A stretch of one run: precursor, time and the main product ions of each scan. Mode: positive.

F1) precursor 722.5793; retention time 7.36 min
579.535 (11)
580.538 (13)
581.542 (100)

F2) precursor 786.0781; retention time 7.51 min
125.000 (2)
184.074 (100)
185.076 (6)
768.645 (1)
784.064 (1)
784.113 (1)

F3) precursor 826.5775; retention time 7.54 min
124.999 (1)
162.955 (4)
184.073 (100)
185.076 (8)
198.088 (2)
767.498 (37)
808.674 (2)
824.010 (2)

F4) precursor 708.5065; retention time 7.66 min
439.206 (3)
495.268 (15)
551.327 (24)
607.390 (44)
663.453 (82)
667.222 (2)
667.242 (2)
690.590 (2)
706.230 (2)
708.513 (100)

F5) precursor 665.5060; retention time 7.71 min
440.208 (3)
496.265 (7)
497.274 (9)
552.331 (4)
553.334 (9)
608.397 (6)
609.398 (20)
641.509 (7)
647.615 (5)
665.511 (100)

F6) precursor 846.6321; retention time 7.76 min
184.072 (11)
641.584 (1)
663.570 (3)
684.650 (1)
775.587 (1)
787.559 (11)
788.614 (6)
788.672 (5)
843.923 (1)
846.636 (100)

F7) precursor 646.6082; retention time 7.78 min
121.027 (3)
149.023 (5)
264.268 (31)
282.277 (4)
339.292 (3)
363.286 (3)
616.599 (14)
628.539 (5)
628.602 (25)
646.611 (100)

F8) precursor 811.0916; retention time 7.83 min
184.073 (100)
626.586 (29)
627.588 (29)
628.593 (24)
750.577 (19)
751.581 (42)
752.534 (8)
752.584 (74)
787.668 (7)
793.674 (12)

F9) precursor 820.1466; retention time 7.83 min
184.073 (5)
586.589 (2)
605.612 (1)
631.625 (2)
637.629 (2)
761.542 (2)
761.620 (4)
790.613 (6)
791.112 (3)
820.152 (100)

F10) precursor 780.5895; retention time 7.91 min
184.073 (2)
322.346 (1)
361.274 (23)
420.323 (16)
575.505 (1)
597.484 (4)
639.571 (4)
721.478 (5)
762.582 (1)
780.583 (100)

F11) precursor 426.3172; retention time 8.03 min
162.946 (11)
180.954 (5)
184.073 (3)
240.030 (7)
262.253 (12)
264.267 (4)
406.333 (3)
417.314 (19)
417.818 (7)
426.319 (100)

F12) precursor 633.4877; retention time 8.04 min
262.253 (3)
263.253 (1)
264.271 (6)
265.271 (4)
282.281 (1)
603.586 (2)
615.596 (4)
633.484 (100)

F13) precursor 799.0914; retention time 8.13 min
184.073 (46)
264.268 (20)
265.271 (7)
600.606 (5)
601.612 (10)
618.618 (19)
619.621 (38)
637.630 (6)
780.670 (27)
781.674 (100)

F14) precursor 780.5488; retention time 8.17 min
184.074 (3)
250.253 (6)
264.269 (22)
575.504 (3)
597.485 (11)
600.608 (13)
602.624 (4)
618.618 (5)
721.479 (13)
780.551 (100)

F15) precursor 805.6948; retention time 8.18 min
184.072 (33)
185.075 (5)
186.077 (5)
621.476 (1)
622.484 (5)
746.481 (7)
746.602 (2)
787.669 (3)
801.680 (6)
805.696 (100)

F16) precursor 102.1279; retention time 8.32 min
53.005 (1)
57.072 (2)
58.067 (17)
59.899 (1)
60.047 (45)
60.084 (37)
61.068 (1)
72.082 (2)
74.099 (7)
102.129 (100)

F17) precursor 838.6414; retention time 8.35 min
654.616 (9)
655.620 (47)
778.609 (11)
779.612 (100)
835.985 (3)

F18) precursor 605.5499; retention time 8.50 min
236.237 (24)
237.239 (17)
254.248 (4)
264.268 (29)
265.271 (23)
282.278 (5)
283.281 (3)
575.593 (4)
587.595 (15)
605.555 (100)

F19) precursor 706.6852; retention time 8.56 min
59.063 (13)
407.314 (15)
409.330 (23)
411.346 (19)
489.392 (16)
517.424 (12)
573.488 (3)
601.514 (17)
689.568 (9)
706.679 (100)

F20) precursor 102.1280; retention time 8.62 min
53.003 (1)
57.073 (1)
57.082 (1)
58.068 (18)
60.047 (69)
60.084 (37)
72.083 (3)
73.092 (1)
74.098 (9)
102.129 (100)

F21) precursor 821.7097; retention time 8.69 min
184.072 (2)
597.485 (1)
608.627 (1)
638.582 (7)
638.645 (7)
658.626 (1)
762.580 (8)
762.633 (21)
803.716 (1)
821.708 (100)

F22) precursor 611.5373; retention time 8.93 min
121.098 (8)
268.299 (12)
269.300 (7)
284.268 (5)
307.299 (6)
340.357 (5)
590.630 (10)
593.634 (25)
594.585 (6)
611.538 (100)

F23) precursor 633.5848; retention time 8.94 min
252.268 (11)
253.271 (8)
264.268 (100)
265.272 (79)
282.279 (17)
283.282 (13)
369.392 (3)
603.625 (9)
615.626 (34)
631.597 (3)

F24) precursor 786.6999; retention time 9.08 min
88.113 (4)
184.073 (100)
261.219 (3)
489.394 (47)
491.409 (34)
597.487 (33)
599.502 (12)
751.625 (3)
769.633 (21)
784.078 (3)

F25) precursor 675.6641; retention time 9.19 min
360.352 (26)
640.629 (100)
658.640 (3)
675.666 (10)

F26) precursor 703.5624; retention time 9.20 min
184.073 (13)
247.131 (1)
335.218 (3)
344.261 (1)
563.440 (1)
614.466 (1)
615.476 (6)
680.623 (12)
685.554 (4)
703.566 (100)

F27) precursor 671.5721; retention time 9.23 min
161.130 (7)
175.144 (6)
215.182 (6)
285.238 (12)
303.230 (24)
303.250 (12)
367.334 (8)
369.351 (100)
636.601 (14)
669.418 (10)

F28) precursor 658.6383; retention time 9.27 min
360.352 (11)
640.629 (67)
658.648 (100)

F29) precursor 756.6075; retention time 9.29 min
184.072 (4)
337.241 (19)
355.251 (6)
397.295 (2)
416.310 (1)
636.538 (1)
696.585 (34)
697.473 (1)
714.596 (1)
756.606 (100)

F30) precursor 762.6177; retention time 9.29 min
463.378 (63)
465.394 (100)
467.409 (30)
491.410 (25)
517.426 (23)
545.458 (31)
573.488 (28)
601.519 (66)
680.621 (43)
745.634 (21)

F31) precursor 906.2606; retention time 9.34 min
184.073 (11)
221.084 (3)
281.051 (4)
295.103 (1)
341.018 (4)
355.070 (14)
415.037 (1)
429.089 (20)
503.109 (2)
906.261 (100)

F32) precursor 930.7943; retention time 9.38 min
59.062 (2)
184.073 (1)
603.534 (3)
631.494 (2)
871.648 (3)
894.722 (1)
895.736 (2)
895.777 (2)
897.753 (4)
930.791 (100)

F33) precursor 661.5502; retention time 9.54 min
184.073 (1)
293.207 (12)
293.229 (1)
643.640 (1)
661.556 (100)

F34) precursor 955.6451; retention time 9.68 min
597.481 (1)
599.497 (2)
600.506 (1)
821.659 (4)
895.679 (2)
895.714 (1)
895.731 (1)
897.693 (71)
952.582 (1)
955.652 (100)

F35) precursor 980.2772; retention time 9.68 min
281.049 (8)
355.070 (8)
429.088 (11)
503.108 (10)
822.665 (37)
897.696 (9)
898.691 (54)
920.575 (7)
922.698 (17)
980.280 (100)

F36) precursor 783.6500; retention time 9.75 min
184.072 (12)
185.075 (1)
479.411 (1)
501.389 (1)
527.405 (1)
578.527 (1)
599.504 (1)
600.506 (2)
724.502 (3)
783.647 (100)

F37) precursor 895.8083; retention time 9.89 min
261.222 (10)
595.473 (16)
596.477 (33)
597.488 (67)
598.492 (100)
599.504 (63)
600.507 (94)
602.523 (11)
860.723 (13)
878.732 (99)

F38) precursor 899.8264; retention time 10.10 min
597.485 (11)
598.489 (24)
599.496 (56)
600.503 (81)
601.511 (89)
602.517 (93)
603.525 (55)
604.529 (47)
864.744 (10)
882.754 (100)

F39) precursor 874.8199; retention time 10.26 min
574.492 (44)
575.499 (68)
576.507 (71)
577.513 (92)
578.523 (61)
579.526 (65)
599.503 (21)
600.508 (77)
601.511 (100)
857.752 (74)

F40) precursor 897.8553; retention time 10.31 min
552.506 (28)
575.503 (24)
577.519 (42)
597.488 (37)
599.503 (100)
600.507 (49)
601.519 (92)
603.535 (59)
880.749 (38)
881.759 (66)

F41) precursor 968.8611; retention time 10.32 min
88.113 (10)
577.514 (1)
599.507 (1)
908.694 (1)
919.718 (1)
950.900 (1)
951.805 (1)
965.730 (1)
968.864 (100)

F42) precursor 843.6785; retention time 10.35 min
264.268 (19)
265.270 (10)
523.472 (30)
549.489 (32)
551.500 (10)
565.513 (4)
577.519 (26)
586.594 (7)
587.594 (18)
843.683 (100)

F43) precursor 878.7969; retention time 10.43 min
575.501 (11)
577.513 (22)
578.513 (17)
579.521 (19)
580.527 (14)
601.517 (11)
603.526 (13)
604.527 (16)
605.531 (12)
878.798 (100)

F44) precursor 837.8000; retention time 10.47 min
537.486 (36)
538.490 (71)
550.490 (19)
552.506 (20)
563.503 (47)
564.506 (100)
566.521 (10)
577.518 (22)
578.521 (61)
592.537 (13)

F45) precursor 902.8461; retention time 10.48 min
600.507 (51)
601.513 (74)
602.522 (77)
603.527 (100)
604.538 (81)
605.541 (91)
606.553 (21)
607.557 (25)
629.543 (16)
885.783 (67)

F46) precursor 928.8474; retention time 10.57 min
603.532 (13)
604.537 (14)
605.548 (54)
606.553 (93)
607.556 (100)
626.521 (27)
627.526 (53)
628.537 (34)
629.544 (59)
911.798 (52)

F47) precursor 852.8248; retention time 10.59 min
550.491 (6)
551.501 (23)
552.507 (51)
553.510 (52)
577.519 (25)
578.523 (79)
579.526 (100)
580.538 (3)
581.541 (4)
607.558 (5)

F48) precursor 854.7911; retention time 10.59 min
551.493 (6)
552.504 (12)
553.507 (18)
554.513 (14)
555.515 (6)
578.518 (17)
579.523 (32)
580.529 (29)
581.533 (18)
854.798 (100)

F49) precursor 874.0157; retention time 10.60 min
264.268 (18)
265.272 (20)
575.504 (100)
576.504 (29)
577.517 (77)
600.504 (43)
601.517 (94)
603.533 (20)
616.628 (20)
856.746 (22)

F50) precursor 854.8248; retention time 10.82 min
184.073 (3)
240.240 (2)
524.473 (3)
551.501 (27)
552.506 (50)
553.507 (52)
579.532 (35)
580.536 (79)
581.538 (100)
609.575 (4)

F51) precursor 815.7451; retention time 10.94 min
184.073 (69)
185.076 (3)
186.084 (1)
369.353 (2)
387.239 (2)
535.424 (2)
723.613 (2)
797.686 (3)
797.827 (2)
815.745 (100)

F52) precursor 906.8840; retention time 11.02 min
265.253 (2)
549.487 (2)
577.519 (28)
579.534 (5)
605.550 (100)
607.565 (71)
633.582 (32)
661.612 (2)
889.822 (2)
903.921 (2)

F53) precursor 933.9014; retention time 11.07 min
575.502 (39)
576.506 (67)
603.534 (45)
604.537 (83)
632.569 (62)
633.580 (50)
634.584 (100)
635.596 (46)
636.600 (94)
660.599 (74)

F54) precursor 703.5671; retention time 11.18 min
184.073 (38)
335.214 (1)
523.893 (1)
662.602 (6)
685.568 (3)
701.363 (1)
703.571 (100)

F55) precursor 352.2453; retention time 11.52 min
74.098 (100)
88.113 (4)
98.975 (11)
102.128 (6)
105.034 (5)
126.090 (2)
159.992 (6)
191.067 (2)
232.927 (5)
335.249 (11)

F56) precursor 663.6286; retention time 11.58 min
383.141 (1)
439.205 (3)
495.265 (13)
526.896 (2)
543.913 (1)
544.911 (1)
551.327 (10)
603.975 (1)
607.391 (12)
663.628 (100)

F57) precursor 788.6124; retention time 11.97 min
184.073 (22)
185.075 (2)
788.614 (100)

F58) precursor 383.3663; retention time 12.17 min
149.132 (4)
161.131 (4)
163.147 (4)
175.147 (5)
189.163 (4)
287.273 (5)
301.141 (69)
301.288 (12)
313.288 (6)
383.366 (100)

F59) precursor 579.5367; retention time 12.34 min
301.141 (100)
302.144 (2)
579.533 (77)

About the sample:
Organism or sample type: Homo sapiens
Preparation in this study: Serum lipid extraction.
Sample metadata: clinical group: secondary progressive multiple sclerosis; method: LC-QTOF positive mode; material: serum
Dataset: Metabolomics Workbench ST000688 - GNPS - Biomarkers for different types of Multiple Scelerosis (MS) (BMS vs SPMS lipidomics)
